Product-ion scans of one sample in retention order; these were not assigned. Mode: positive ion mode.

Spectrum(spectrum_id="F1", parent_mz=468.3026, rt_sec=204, peakList={468.302: 999, 110.047: 402, 156.056: 373, 422.295: 330, 423.298: 98, 424.307: 44, 157.060: 37, 109.077: 32, 95.034: 30, 111.051: 28, 131.048: 26, 466.285: 23, 112.062: 23, 277.203: 19, 155.087: 19, 404.287: 16, 450.292: 16, 125.073: 14, 121.079: 14, 111.033: 12, 295.221: 12, 425.314: 11, 71.020: 10, 83.032: 10, 137.073: 9, 274.152: 9, 420.281: 9})

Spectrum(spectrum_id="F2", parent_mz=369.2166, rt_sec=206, peakList={369.216: 999, 367.201: 795, 351.203: 241, 349.186: 188, 118.062: 89, 367.254: 82, 209.107: 73, 350.222: 66, 173.076: 65, 105.043: 62, 159.060: 61, 263.115: 58, 352.202: 58, 167.051: 55, 91.028: 52, 334.225: 52, 352.235: 49, 147.022: 48, 193.100: 48, 95.055: 47, 164.058: 47, 236.150: 47, 209.084: 46, 219.113: 45, 338.095: 45, 139.092: 44, 233.054: 44, 291.118: 44, 137.074: 43, 236.115: 41, 224.148: 41, 355.954: 41, 99.017: 40, 140.048: 39, 290.122: 39, 107.057: 39})

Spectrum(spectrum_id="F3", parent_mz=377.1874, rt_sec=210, peakList={377.184: 999, 375.196: 160, 145.078: 114, 105.046: 85, 360.235: 77, 216.102: 70, 362.260: 67, 82.037: 65, 147.093: 63, 221.098: 61, 159.045: 59, 180.157: 59, 218.098: 57, 357.244: 56, 96.060: 55, 258.099: 55, 277.141: 54, 329.159: 54, 344.245: 54, 174.070: 53, 211.077: 53, 202.138: 52, 181.114: 51, 174.108: 50, 203.056: 50, 315.186: 50, 95.033: 47, 345.183: 46, 182.097: 46})

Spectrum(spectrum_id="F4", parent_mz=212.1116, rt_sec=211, peakList={184.115: 999, 128.046: 193, 84.932: 149, 142.064: 116, 185.115: 101, 98.070: 94, 212.111: 53, 138.104: 44, 129.051: 42, 148.991: 36, 134.045: 34, 167.002: 34, 153.001: 32, 159.096: 31, 103.030: 29, 114.983: 28, 140.046: 28, 141.045: 28, 143.067: 28})

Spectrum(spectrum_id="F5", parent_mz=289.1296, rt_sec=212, peakList={256.023: 999, 258.020: 449, 212.979: 409, 257.027: 155, 214.975: 143, 196.982: 141, 200.109: 85, 149.073: 64, 259.025: 57, 260.138: 51, 95.059: 50, 95.024: 48, 242.124: 45, 243.124: 44, 198.980: 40, 119.062: 39, 247.076: 35, 142.066: 33, 93.043: 31, 170.098: 29, 140.047: 28, 157.079: 27, 85.002: 27, 115.034: 27, 213.982: 27, 137.025: 25, 199.051: 25, 205.054: 24, 105.046: 24, 158.054: 24, 158.097: 24, 79.025: 23, 96.018: 23, 210.967: 23, 107.026: 22, 110.048: 22})

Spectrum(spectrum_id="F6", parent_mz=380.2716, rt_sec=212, peakList={380.273: 999, 362.263: 263, 182.136: 252, 180.155: 218, 107.062: 107, 151.089: 102, 378.250: 101, 360.249: 92, 93.043: 85, 344.247: 84, 70.039: 79, 378.183: 78, 131.063: 78, 109.079: 68, 177.105: 64, 254.163: 63, 287.100: 61, 267.105: 60, 269.088: 57, 155.087: 56, 278.092: 56, 297.104: 56, 231.125: 56, 345.256: 55, 265.177: 54, 121.076: 54, 280.181: 53, 178.141: 53, 142.043: 52, 268.186: 50, 117.053: 46, 156.051: 46, 170.077: 46, 145.093: 45, 155.065: 45, 251.087: 45})

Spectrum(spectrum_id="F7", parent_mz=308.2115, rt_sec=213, peakList={308.211: 999, 290.200: 787, 179.111: 150, 291.204: 134, 262.203: 116, 136.053: 87, 122.036: 62, 192.122: 33, 123.044: 32, 178.102: 30, 263.207: 28, 137.059: 25, 180.118: 23, 93.044: 19, 206.139: 18, 131.065: 17})

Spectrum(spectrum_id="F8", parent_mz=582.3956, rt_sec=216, peakList={582.395: 999, 408.278: 383, 272.158: 159, 184.151: 132, 212.149: 126, 126.032: 121, 175.099: 95, 255.129: 95, 409.280: 79, 72.052: 66, 254.148: 50, 112.062: 50, 256.132: 48, 354.202: 46, 197.114: 40, 238.102: 38, 199.092: 37, 452.236: 36, 580.359: 36, 184.054: 35, 325.181: 33, 331.176: 32, 70.036: 28, 558.017: 28, 213.151: 27, 273.164: 27, 299.107: 26, 579.299: 26, 169.112: 26, 237.110: 26, 395.200: 26, 230.136: 25, 332.184: 25, 365.188: 24, 351.208: 23, 579.376: 23})

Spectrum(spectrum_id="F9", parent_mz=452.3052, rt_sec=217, peakList={452.306: 999, 156.056: 424, 406.299: 357, 110.046: 290, 321.169: 109, 407.302: 87, 293.176: 74, 225.109: 70, 294.174: 61, 179.099: 51, 111.049: 40, 450.288: 40, 408.311: 36, 139.088: 33, 112.061: 31, 93.043: 31, 121.078: 28, 276.160: 26, 135.095: 23, 279.216: 22, 435.297: 22, 357.182: 20, 434.286: 20, 389.283: 19, 95.032: 19, 223.124: 18, 111.093: 18, 143.062: 17, 322.172: 17, 388.288: 17, 137.048: 16, 157.058: 16, 449.271: 16, 363.129: 16, 177.072: 16, 209.112: 15})

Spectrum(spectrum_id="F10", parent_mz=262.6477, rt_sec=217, peakList={186.087: 999, 127.009: 834, 171.005: 239, 230.081: 227, 185.082: 198, 95.059: 166, 119.062: 150, 93.043: 147, 152.992: 130, 261.124: 128, 133.078: 91, 187.092: 88, 109.078: 85, 165.032: 84, 170.110: 84, 81.043: 83, 128.012: 80, 121.076: 66, 129.006: 65, 130.979: 62, 69.042: 60, 124.995: 58, 123.090: 57, 173.114: 56, 172.012: 56, 229.106: 54, 231.082: 54, 148.989: 52, 135.094: 51, 219.082: 47, 67.026: 45, 232.073: 45, 126.000: 43, 131.064: 42, 205.063: 42, 175.130: 42})

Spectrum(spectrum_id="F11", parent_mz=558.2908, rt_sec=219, peakList={426.244: 999, 136.040: 343, 427.246: 343, 558.289: 254, 408.232: 73, 291.187: 46, 555.324: 44, 149.075: 42, 428.244: 35, 163.099: 29, 272.135: 24, 556.313: 24, 426.196: 22, 109.040: 22, 198.103: 22, 154.113: 22, 135.092: 21})

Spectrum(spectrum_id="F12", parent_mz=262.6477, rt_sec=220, peakList={127.009: 999, 171.001: 567, 186.087: 357, 230.079: 329, 237.127: 220, 147.059: 211, 130.980: 205, 261.122: 197, 145.044: 178, 147.097: 172, 152.992: 166, 105.048: 160, 121.077: 156, 119.062: 155, 133.079: 148, 145.082: 148, 159.097: 134, 81.043: 126, 203.051: 124, 148.989: 118, 149.075: 115, 143.064: 98, 173.114: 98, 117.049: 96, 109.079: 92, 249.128: 87, 193.105: 85, 161.108: 80, 91.027: 79, 98.950: 79, 179.089: 79, 93.043: 78, 185.078: 78, 129.047: 76, 151.056: 75, 173.077: 75})

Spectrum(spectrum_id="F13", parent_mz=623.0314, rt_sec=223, peakList={623.031: 999, 540.004: 820, 477.984: 242, 558.016: 229, 393.964: 142, 475.990: 133, 455.982: 123, 415.965: 103, 331.943: 85, 541.007: 85, 413.969: 83, 457.979: 49, 351.953: 48, 289.930: 41})

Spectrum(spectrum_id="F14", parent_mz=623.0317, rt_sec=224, peakList={623.031: 999, 540.004: 833, 477.986: 298, 558.015: 247, 393.963: 190, 475.991: 181, 455.983: 149, 415.967: 135, 413.971: 124, 331.944: 101, 351.949: 80, 541.008: 79, 289.931: 60, 290.917: 46, 353.948: 45, 457.979: 44, 395.958: 42, 291.927: 40, 478.981: 38, 287.935: 37})

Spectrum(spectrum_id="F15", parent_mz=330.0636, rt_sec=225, peakList={298.036: 999, 262.997: 535, 196.983: 365, 300.033: 254, 211.994: 173, 264.994: 170, 280.024: 114, 299.038: 98, 198.980: 82, 237.015: 74, 235.000: 70, 264.001: 54, 252.028: 43, 213.991: 37, 84.017: 37, 207.004: 36, 282.022: 33, 212.978: 26, 197.986: 25})

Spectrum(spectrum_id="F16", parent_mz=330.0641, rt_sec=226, peakList={298.036: 999, 262.997: 724, 196.982: 364, 300.033: 284, 211.994: 227, 264.994: 214, 280.024: 160, 299.040: 137, 264.002: 114, 235.000: 113, 198.982: 99, 282.023: 82, 237.018: 76, 84.016: 71, 213.991: 53, 212.978: 43, 209.024: 39, 212.998: 38, 197.985: 38, 207.082: 35, 87.016: 33, 161.114: 29, 133.080: 28, 95.024: 27, 183.097: 26, 67.025: 25, 121.076: 25, 254.024: 24, 182.101: 24, 184.984: 24, 211.044: 23, 97.075: 22, 131.060: 22, 241.068: 22, 281.034: 22, 173.114: 22})

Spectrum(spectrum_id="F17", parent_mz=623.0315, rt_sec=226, peakList={623.031: 999, 540.004: 848, 477.984: 314, 558.016: 286, 393.964: 161, 475.991: 160, 455.984: 157, 415.968: 124, 413.971: 103, 541.007: 87, 331.944: 75, 351.949: 63, 289.932: 49, 353.946: 43, 457.978: 41, 478.982: 39})

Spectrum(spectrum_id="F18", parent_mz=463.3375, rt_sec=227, peakList={289.204: 999, 287.189: 857, 111.057: 814, 174.093: 773, 121.077: 724, 339.219: 644, 315.221: 622, 175.129: 568, 269.175: 568, 147.097: 565, 133.079: 560, 159.096: 524, 173.113: 514, 285.173: 512, 135.094: 500, 128.082: 497, 189.145: 444, 107.060: 441, 129.068: 426, 71.021: 413, 161.113: 410, 171.097: 410, 357.234: 407, 271.192: 382, 157.081: 380, 83.058: 378, 193.104: 363, 119.062: 350, 213.148: 341, 145.078: 339, 199.132: 335, 251.164: 328, 149.110: 321, 279.195: 320, 223.134: 316, 445.323: 310})

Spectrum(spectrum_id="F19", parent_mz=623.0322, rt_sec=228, peakList={623.032: 999, 540.004: 832, 477.985: 346, 558.015: 255, 393.964: 191, 475.990: 168, 455.982: 118, 413.970: 93, 331.944: 89, 415.966: 86, 541.005: 82, 351.950: 59, 457.978: 56, 289.929: 39, 291.926: 39})

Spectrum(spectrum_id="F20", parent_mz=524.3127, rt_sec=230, peakList={480.321: 999, 421.246: 764, 481.324: 301, 422.249: 214, 145.021: 152, 127.009: 118, 482.323: 76, 309.116: 51, 281.120: 50, 423.247: 49, 524.313: 40, 403.235: 38, 263.108: 29, 291.104: 27, 437.240: 20})

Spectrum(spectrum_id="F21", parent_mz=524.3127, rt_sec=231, peakList={480.321: 999, 421.246: 743, 481.324: 329, 422.249: 212, 145.022: 171, 127.009: 149, 482.323: 83, 281.119: 54, 423.245: 54, 309.117: 54, 185.080: 44, 524.313: 35, 263.108: 32, 403.235: 27, 291.105: 26, 277.204: 22, 483.325: 20, 437.243: 20})

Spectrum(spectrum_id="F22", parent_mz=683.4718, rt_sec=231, peakList={353.221: 999, 354.224: 208, 351.206: 168, 352.209: 37, 355.228: 31, 369.186: 29})

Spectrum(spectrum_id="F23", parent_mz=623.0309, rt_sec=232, peakList={623.032: 999, 540.003: 773, 477.984: 342, 558.014: 258, 393.963: 179, 455.983: 160, 475.989: 160, 413.970: 104, 415.965: 98, 541.005: 78, 331.944: 66, 351.953: 64, 457.977: 61, 289.932: 55, 353.949: 43, 373.959: 42})

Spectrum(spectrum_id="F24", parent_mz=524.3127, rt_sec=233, peakList={480.321: 999, 421.247: 687, 481.325: 338, 145.022: 272, 185.080: 169, 127.010: 147, 422.248: 143, 482.316: 91, 277.202: 80, 186.086: 72, 524.306: 65, 157.080: 63, 522.316: 53, 423.245: 52, 295.124: 50, 522.353: 50, 309.113: 49, 123.093: 44, 522.269: 44, 465.240: 42, 423.209: 37, 351.202: 36, 521.319: 36, 165.106: 33, 403.216: 32, 437.234: 31, 184.055: 30, 311.138: 29, 216.140: 28, 149.115: 28, 295.216: 28, 478.299: 27, 327.208: 27, 335.178: 27, 291.106: 26, 281.088: 25})

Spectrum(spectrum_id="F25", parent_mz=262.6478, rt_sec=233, peakList={127.009: 999, 186.088: 843, 171.004: 470, 230.081: 377, 203.087: 313, 139.089: 154, 133.078: 145, 261.098: 120, 152.990: 116, 249.207: 112, 185.080: 105, 129.004: 99, 231.194: 92, 147.096: 80, 161.113: 76, 81.041: 76, 95.058: 75, 187.091: 75, 91.028: 72, 177.145: 72, 137.073: 69, 231.082: 69, 143.004: 68, 119.062: 67, 126.004: 67, 128.013: 60, 165.114: 53, 172.006: 53, 214.199: 53, 149.113: 51, 148.991: 50, 171.101: 50, 79.026: 48, 221.100: 47, 93.044: 46, 189.022: 45})

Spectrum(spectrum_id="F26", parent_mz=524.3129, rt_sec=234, peakList={480.321: 999, 421.246: 938, 481.324: 295, 422.248: 263, 127.009: 140, 145.021: 138, 482.322: 91, 309.116: 85, 281.120: 71, 423.245: 60, 291.105: 58, 263.107: 49, 403.235: 45, 524.312: 30, 437.242: 26, 465.238: 21})

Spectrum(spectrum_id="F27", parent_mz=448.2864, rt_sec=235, peakList={136.040: 999, 137.024: 307, 448.284: 270, 109.077: 35, 295.217: 30, 139.091: 30, 430.268: 28, 121.077: 26, 277.199: 26, 138.028: 25, 135.096: 22})

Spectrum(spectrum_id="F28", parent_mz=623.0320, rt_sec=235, peakList={623.031: 999, 540.003: 811, 558.016: 306, 477.986: 297, 475.989: 190, 393.964: 183, 455.982: 160, 413.971: 121, 331.945: 117, 415.966: 112, 541.006: 86, 351.952: 71, 457.978: 54, 289.930: 52, 353.948: 47, 333.938: 44, 269.925: 42, 274.921: 39})

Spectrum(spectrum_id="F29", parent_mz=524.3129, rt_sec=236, peakList={480.323: 999, 421.245: 915, 481.320: 374, 422.251: 344, 127.010: 254, 300.182: 207, 169.077: 195, 141.080: 190, 145.023: 145, 524.308: 142, 281.122: 140, 369.191: 132, 309.112: 116, 522.300: 114, 482.327: 100, 361.179: 89, 263.107: 87, 391.192: 83, 121.080: 83, 256.174: 82, 125.074: 81, 351.170: 81, 437.242: 80, 213.112: 79, 311.121: 79, 211.050: 77, 203.124: 73, 249.096: 70, 397.134: 70, 387.207: 69, 367.175: 68, 423.246: 67, 165.034: 65, 187.088: 65, 277.200: 64, 333.207: 64})

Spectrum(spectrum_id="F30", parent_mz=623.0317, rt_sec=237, peakList={623.032: 999, 540.003: 816, 477.983: 309, 558.015: 254, 475.988: 183, 455.983: 156, 393.963: 123, 413.970: 98, 415.966: 96, 541.005: 86, 331.945: 80, 353.223: 70, 353.945: 56, 478.986: 55, 457.981: 51, 351.951: 50, 289.931: 38})

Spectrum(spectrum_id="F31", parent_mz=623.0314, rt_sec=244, peakList={623.032: 999, 540.004: 834, 477.985: 380, 558.015: 261, 393.965: 185, 455.983: 166, 475.988: 160, 413.969: 113, 415.965: 103, 541.005: 85, 331.944: 78, 478.987: 51, 351.952: 46, 269.922: 43, 289.930: 40, 353.946: 38})

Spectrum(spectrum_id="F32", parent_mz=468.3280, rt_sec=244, peakList={319.217: 999, 221.138: 863, 468.329: 490, 337.228: 398, 422.317: 310, 249.135: 263, 320.219: 241, 291.222: 218, 267.147: 209, 222.143: 112, 423.325: 95, 203.126: 88, 338.233: 85, 301.207: 84, 465.281: 82, 453.168: 82, 351.174: 76, 161.113: 73, 95.061: 68, 449.329: 68, 466.353: 65, 151.094: 63, 165.109: 60, 465.314: 59, 466.294: 56, 173.113: 52, 304.215: 52, 163.092: 51, 133.077: 50, 147.096: 50, 237.057: 50, 307.216: 50, 292.190: 49, 133.041: 49, 466.254: 48, 353.194: 47})

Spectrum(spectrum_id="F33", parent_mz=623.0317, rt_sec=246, peakList={623.032: 999, 540.004: 861, 477.985: 300, 558.016: 279, 475.992: 178, 393.964: 169, 455.983: 164, 413.970: 120, 415.967: 114, 541.010: 74, 331.943: 73, 289.932: 53, 351.950: 52, 457.981: 51, 373.960: 51, 353.946: 48, 291.928: 45})

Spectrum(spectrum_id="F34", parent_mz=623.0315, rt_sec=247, peakList={623.031: 999, 540.004: 884, 477.985: 322, 558.017: 305, 475.990: 205, 393.963: 202, 455.982: 201, 413.970: 131, 415.969: 122, 331.944: 104, 541.004: 97, 351.949: 77, 289.932: 61, 457.979: 55, 287.934: 50, 291.928: 48, 373.958: 47, 269.923: 42, 290.917: 42, 353.948: 38, 559.018: 37})

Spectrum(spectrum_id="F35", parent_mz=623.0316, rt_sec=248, peakList={623.032: 999, 540.003: 923, 477.984: 375, 558.014: 260, 393.964: 209, 455.983: 195, 475.990: 183, 413.972: 134, 331.944: 118, 415.967: 113, 541.008: 102, 351.951: 68, 289.931: 60, 457.979: 51, 269.922: 49, 290.916: 47, 373.955: 41, 395.959: 38})

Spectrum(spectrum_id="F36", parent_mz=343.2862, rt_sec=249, peakList={240.218: 999, 312.052: 244, 241.221: 132, 266.045: 108, 196.982: 71, 183.156: 44, 314.048: 28, 198.978: 21})

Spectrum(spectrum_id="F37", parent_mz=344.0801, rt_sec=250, peakList={312.052: 999, 266.044: 542, 196.983: 449, 314.050: 292, 268.042: 153, 198.980: 118, 313.056: 98, 267.048: 68, 197.986: 59, 212.980: 55, 240.217: 53, 72.052: 41, 211.995: 23})

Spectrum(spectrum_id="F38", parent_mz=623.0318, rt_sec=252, peakList={623.031: 999, 540.004: 743, 477.986: 251, 558.015: 229, 475.989: 158, 393.964: 149, 455.982: 129, 413.970: 117, 415.966: 108, 541.009: 101, 331.946: 81, 351.950: 58, 289.931: 50, 373.956: 37, 457.977: 37, 478.984: 36})

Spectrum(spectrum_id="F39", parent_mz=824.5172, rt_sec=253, peakList={599.375: 999, 282.169: 530, 169.078: 406, 600.379: 370, 381.242: 343, 394.227: 295, 353.246: 214, 468.276: 182, 323.187: 164, 507.315: 156, 606.385: 92, 283.172: 90, 226.128: 86, 382.245: 77, 395.230: 74, 601.381: 74, 141.080: 67, 300.181: 62, 469.279: 46, 508.317: 43, 354.249: 43, 219.118: 41, 170.081: 38, 324.189: 37, 254.173: 33, 607.389: 33, 450.266: 32, 318.192: 32, 431.280: 30, 440.279: 28, 213.144: 27, 185.146: 27, 581.364: 24, 399.253: 24})

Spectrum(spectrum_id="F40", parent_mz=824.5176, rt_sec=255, peakList={599.376: 999, 282.169: 757, 169.078: 675, 381.242: 360, 600.379: 342, 394.226: 304, 353.246: 261, 323.188: 211, 468.278: 207, 507.315: 170, 283.172: 122, 226.128: 109, 141.080: 97, 300.181: 88, 606.384: 83, 382.245: 82, 395.229: 75, 601.383: 67, 170.081: 62, 508.317: 58, 254.174: 57, 219.119: 51, 469.280: 51, 354.249: 48, 185.146: 46, 213.143: 41, 324.190: 39, 318.192: 37, 450.264: 35, 284.183: 33, 431.280: 31, 486.286: 30, 440.278: 27, 607.392: 26, 187.090: 25, 70.036: 25})

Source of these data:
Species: Auricula americana
Acquired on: impact HD
Study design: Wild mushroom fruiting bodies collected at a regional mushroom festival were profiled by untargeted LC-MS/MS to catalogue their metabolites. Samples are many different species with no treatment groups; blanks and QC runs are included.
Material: mushroom fruiting body tissue
Extract: methanol
Setting: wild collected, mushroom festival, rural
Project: Mount Pisgah Mushrooms 2019 Samples
MassIVE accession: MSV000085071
